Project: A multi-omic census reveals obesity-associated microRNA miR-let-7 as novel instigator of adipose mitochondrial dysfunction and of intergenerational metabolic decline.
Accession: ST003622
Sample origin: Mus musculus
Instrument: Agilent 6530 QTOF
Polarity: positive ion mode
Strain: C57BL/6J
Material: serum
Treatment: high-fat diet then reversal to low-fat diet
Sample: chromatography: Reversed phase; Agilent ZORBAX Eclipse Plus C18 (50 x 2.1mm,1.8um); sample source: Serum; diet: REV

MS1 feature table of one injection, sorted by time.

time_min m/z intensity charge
4.20 90.009 9.6e2 -
4.21 249.154 1.3e3 -
4.21 218.972 1.2e3 -
4.21 924.015 1.1e3 -
4.21 269.953 1.0e3 -
4.21 285.998 9.6e2 -
4.21 227.174 8.6e2 -
4.21 559.500 7.5e2 -
4.21 274.109 4.3e3 -
4.21 310.979 2.6e3 -
4.21 472.782 2.4e3 -
4.21 160.096 2.2e3 -
4.21 159.002 8.0e2 -
4.22 141.092 1.1e3 -
4.22 144.066 1.1e3 -
4.22 105.036 7.8e2 -
4.22 192.069 4.2e3 -
4.22 114.088 4.0e3 -
4.22 284.109 3.0e3 -
4.22 358.205 2.6e3 -
4.22 174.059 1.3e3 -
4.22 224.130 7.6e2 -
4.22 98.985 7.6e2 -
4.22 146.062 7.3e2 -
4.23 553.229 1.7e3 -
4.23 912.890 8.3e2 2
4.23 116.071 7.2e2 -
4.23 575.209 3.6e3 1
4.23 424.424 2.0e3 2
4.23 566.224 1.7e3 -
4.23 972.437 1.7e3 -
4.23 842.841 1.2e3 -
4.23 83.050 9.4e2 -
4.23 332.216 9.0e2 -
4.24 565.892 3.6e3 -
4.24 839.841 3.3e3 1
4.24 560.229 2.8e3 -
4.24 847.829 2.6e3 2
4.24 498.254 2.5e3 1
4.24 555.571 2.5e3 3
4.24 424.671 2.1e3 -
4.24 560.895 1.1e3 -
4.24 555.242 1.1e3 -
4.24 416.929 1.0e3 -
4.24 837.232 7.0e2 -
4.24 662.305 3.0e3 2
4.24 548.588 2.4e3 -
4.24 879.443 2.0e3 -
4.24 420.674 1.1e3 -
4.24 848.839 1.0e3 -
4.24 847.337 8.0e2 -
4.24 773.795 7.1e2 -
4.25 192.105 3.0e3 -
4.25 509.214 1.4e3 -
4.25 834.262 1.3e3 -
4.25 837.729 1.2e3 -
4.25 504.267 1.2e3 -
4.25 997.537 1.2e3 -
4.25 812.770 1.1e3 -
4.25 156.100 1.0e3 -
4.25 840.735 7.3e2 2
4.25 421.167 6.9e2 -
4.26 634.339 3.0e3 1
4.26 824.253 2.8e3 -
4.26 748.400 2.6e3 -
4.26 833.249 2.2e3 2
4.26 718.325 1.9e3 -
4.26 598.916 1.6e3 -
4.26 748.150 1.3e3 2
4.26 547.307 4.2e3 -
4.26 735.780 1.8e3 2
4.26 598.926 1.3e3 -
4.26 486.584 1.2e3 3
4.26 381.140 1.1e3 -
4.26 599.319 1.1e3 -
4.26 748.891 1.0e3 -
4.26 834.750 8.5e2 -
4.26 824.760 8.5e2 -
4.26 740.364 7.7e2 2
4.26 841.747 7.2e2 -
4.27 569.286 1.4e3 -
4.27 473.268 1.1e3 -
4.27 849.221 9.5e2 2
4.27 597.793 8.6e2 -
4.27 76.040 1.9e3 -
4.27 621.236 1.6e3 1
4.27 377.143 1.5e3 -
4.27 145.048 1.1e3 -
4.27 685.853 1.1e3 2
4.27 762.794 8.3e2 -
4.27 147.080 7.9e2 -
4.28 347.133 3.9e3 1
4.28 284.148 1.7e3 -
4.28 311.166 1.5e3 -
4.28 620.746 1.5e3 -
4.28 781.330 8.1e2 -
4.28 262.164 1.9e3 -
4.28 597.260 1.1e3 -
4.29 838.447 4.1e3 1
4.29 114.065 2.7e3 -
